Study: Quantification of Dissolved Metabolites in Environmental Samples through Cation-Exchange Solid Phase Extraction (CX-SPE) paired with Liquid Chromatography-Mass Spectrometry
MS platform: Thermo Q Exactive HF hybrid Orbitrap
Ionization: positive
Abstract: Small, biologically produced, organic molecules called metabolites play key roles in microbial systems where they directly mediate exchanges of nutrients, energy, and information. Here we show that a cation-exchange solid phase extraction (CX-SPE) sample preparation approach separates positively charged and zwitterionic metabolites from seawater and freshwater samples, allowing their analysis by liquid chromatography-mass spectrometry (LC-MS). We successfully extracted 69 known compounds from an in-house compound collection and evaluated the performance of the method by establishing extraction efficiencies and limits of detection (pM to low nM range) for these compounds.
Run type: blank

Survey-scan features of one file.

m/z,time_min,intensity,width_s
230.248,13.40,1.6e4,17
143.048,13.43,2.1e4,70
93.034,13.46,1.5e4,19
316.189,13.49,1.5e4,109
397.398,13.54,1.5e4,5
140.118,13.59,1.6e4,89
105.045,13.61,5.6e4,4
230.150,13.62,1.6e4,22
540.211,13.66,1.8e4,44
180.964,13.67,1.6e4,19
176.139,13.67,1.5e4,69
510.840,13.71,2.0e4,83
460.824,13.71,1.9e4,71
397.398,13.71,1.5e4,38
305.048,13.71,1.5e4,7
516.820,13.75,1.5e4,24
105.045,13.77,6.1e4,10
545.999,13.77,2.3e4,79
148.112,13.77,1.7e4,52
454.878,13.83,1.6e4,52
229.199,13.85,1.7e4,28
209.154,13.92,1.5e4,41
360.865,13.92,1.4e4,61
352.921,13.93,2.8e4,80
213.094,13.93,1.8e4,13
522.824,13.93,1.7e4,47
439.841,13.93,1.5e4,72
516.819,13.95,1.6e4,5
181.170,13.95,1.5e4,7
432.862,13.98,2.0e4,71
452.881,14.00,1.0e5,73
418.893,14.00,5.8e4,59
400.885,14.00,3.6e4,90
496.871,14.00,2.4e4,67
544.806,14.00,1.8e4,43
357.927,14.00,1.6e4,52
422.865,14.01,3.9e4,72
378.875,14.01,2.8e4,55
376.900,14.01,2.1e4,71
168.113,14.01,1.6e4,72
